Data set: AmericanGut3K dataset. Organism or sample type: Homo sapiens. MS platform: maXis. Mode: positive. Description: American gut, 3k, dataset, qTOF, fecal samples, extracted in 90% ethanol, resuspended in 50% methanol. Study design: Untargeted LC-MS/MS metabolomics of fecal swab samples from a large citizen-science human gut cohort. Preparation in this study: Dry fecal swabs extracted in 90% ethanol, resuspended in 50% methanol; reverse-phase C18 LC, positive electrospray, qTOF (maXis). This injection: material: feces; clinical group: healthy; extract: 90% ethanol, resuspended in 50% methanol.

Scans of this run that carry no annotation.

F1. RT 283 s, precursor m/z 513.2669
{80.057, 660}
{89.058, 591}
{95.085, 701}
{115.962, 440}
{139.077, 482}
{177.139, 605}
{181.093, 344}
{233.184, 316}
{339.065, 482}
{342.160, 399}
{381.861, 1004}
{394.163, 330}
{449.199, 454}
{453.038, 399}
{453.237, 426}
{475.943, 371}
{477.972, 330}
{491.771, 358}
{497.361, 344}
{508.593, 399}
{511.253, 688}
{513.269, 10000}

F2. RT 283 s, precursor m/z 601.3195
{85.065, 325}
{97.069, 325}
{102.063, 287}
{246.162, 325}
{251.082, 334}
{327.132, 287}
{339.058, 287}
{366.143, 421}
{389.218, 344}
{414.968, 363}
{431.716, 316}
{437.266, 296}
{441.923, 296}
{495.240, 382}
{527.328, 316}
{539.246, 440}
{567.278, 363}
{583.294, 497}
{598.305, 402}
{599.263, 1846}
{599.714, 334}
{601.319, 10000}

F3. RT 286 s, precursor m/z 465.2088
{119.084, 798}
{146.104, 532}
{147.119, 1499}
{187.154, 653}
{188.108, 532}
{195.141, 435}
{203.141, 967}
{225.132, 641}
{263.166, 544}
{267.202, 460}
{285.152, 762}
{287.157, 883}
{317.972, 460}
{325.246, 447}
{345.165, 1064}
{346.178, 665}
{347.183, 580}
{385.222, 907}
{405.187, 1826}
{406.187, 593}
{407.210, 653}
{465.212, 10000}

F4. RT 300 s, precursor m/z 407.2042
{91.057, 799}
{95.015, 831}
{107.051, 895}
{126.099, 862}
{135.119, 831}
{143.087, 1246}
{153.054, 1118}
{159.118, 703}
{161.136, 735}
{163.148, 735}
{237.158, 927}
{259.164, 735}
{283.202, 862}
{287.168, 1054}
{321.164, 1501}
{325.201, 799}
{347.178, 1693}
{360.242, 927}
{375.288, 735}
{398.186, 767}
{400.197, 927}
{407.203, 10000}

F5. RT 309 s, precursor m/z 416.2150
{107.086, 303}
{119.085, 10000}
{120.089, 1004}
{129.054, 343}
{135.080, 1289}
{147.064, 381}
{416.217, 566}

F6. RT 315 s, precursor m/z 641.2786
{133.099, 231}
{143.087, 712}
{146.846, 240}
{159.113, 282}
{199.147, 2935}
{200.149, 245}
{217.158, 240}
{257.194, 296}
{259.169, 499}
{261.183, 203}
{277.162, 259}
{330.212, 240}
{401.201, 254}
{521.230, 897}
{579.281, 578}
{580.278, 231}
{581.260, 2377}
{582.260, 421}
{638.282, 282}
{639.242, 282}
{639.299, 2803}
{641.279, 10000}

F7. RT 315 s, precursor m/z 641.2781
{119.086, 286}
{143.084, 365}
{157.102, 529}
{183.120, 228}
{185.130, 222}
{199.148, 2190}
{257.190, 291}
{259.173, 741}
{260.172, 233}
{327.220, 228}
{459.233, 836}
{461.218, 476}
{519.260, 259}
{521.239, 916}
{561.288, 296}
{576.225, 233}
{579.280, 418}
{580.289, 825}
{581.253, 1709}
{582.261, 407}
{639.303, 4031}
{641.277, 10000}

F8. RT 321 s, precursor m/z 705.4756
{95.047, 725}
{135.117, 1504}
{167.086, 604}
{169.102, 591}
{194.143, 537}
{227.180, 712}
{260.181, 550}
{339.264, 926}
{342.219, 698}
{355.271, 1665}
{356.271, 859}
{357.145, 872}
{357.278, 10000}
{358.282, 1087}
{373.273, 2040}
{375.292, 899}
{376.294, 617}
{415.278, 698}
{566.303, 658}
{567.289, 577}
{641.940, 604}
{701.408, 577}

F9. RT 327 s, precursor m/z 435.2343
{79.054, 1428}
{80.057, 1039}
{107.092, 1644}
{122.104, 1299}
{127.110, 1039}
{177.171, 3030}
{195.032, 1256}
{200.081, 1472}
{201.160, 1299}
{252.198, 1168}
{253.143, 1039}
{258.990, 1211}
{267.221, 1125}
{278.007, 1211}
{297.000, 1342}
{333.213, 2164}
{375.210, 2121}
{384.103, 1168}
{423.147, 1644}
{423.175, 1601}
{433.194, 1211}
{435.238, 10000}

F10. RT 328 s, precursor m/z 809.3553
{129.063, 1417}
{158.103, 761}
{171.119, 840}
{179.084, 840}
{211.148, 892}
{228.146, 814}
{307.203, 1312}
{312.218, 840}
{361.773, 866}
{367.221, 1417}
{370.211, 997}
{431.236, 1181}
{445.128, 814}
{573.284, 997}
{631.368, 866}
{679.321, 997}
{728.368, 997}
{749.291, 1969}
{749.342, 2729}
{750.338, 2494}
{751.358, 1234}
{809.355, 10000}

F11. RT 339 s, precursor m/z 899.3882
{131.082, 1395}
{133.095, 788}
{147.116, 657}
{235.148, 1428}
{277.196, 1987}
{278.198, 837}
{293.188, 640}
{371.166, 690}
{479.249, 640}
{573.342, 756}
{717.364, 723}
{779.341, 1199}
{780.361, 690}
{820.582, 1100}
{837.397, 1232}
{839.377, 1904}
{840.373, 821}
{895.386, 952}
{896.409, 837}
{896.461, 706}
{897.370, 1511}
{899.397, 10000}

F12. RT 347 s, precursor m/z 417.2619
{81.069, 977}
{85.103, 823}
{115.074, 900}
{119.083, 874}
{120.088, 745}
{133.094, 797}
{134.108, 720}
{135.079, 771}
{169.112, 668}
{177.134, 771}
{178.169, 745}
{235.206, 1182}
{287.091, 848}
{297.201, 951}
{315.228, 1671}
{316.236, 720}
{318.126, 1131}
{321.150, 797}
{349.233, 1182}
{370.215, 1054}
{392.689, 1003}
{417.259, 10000}
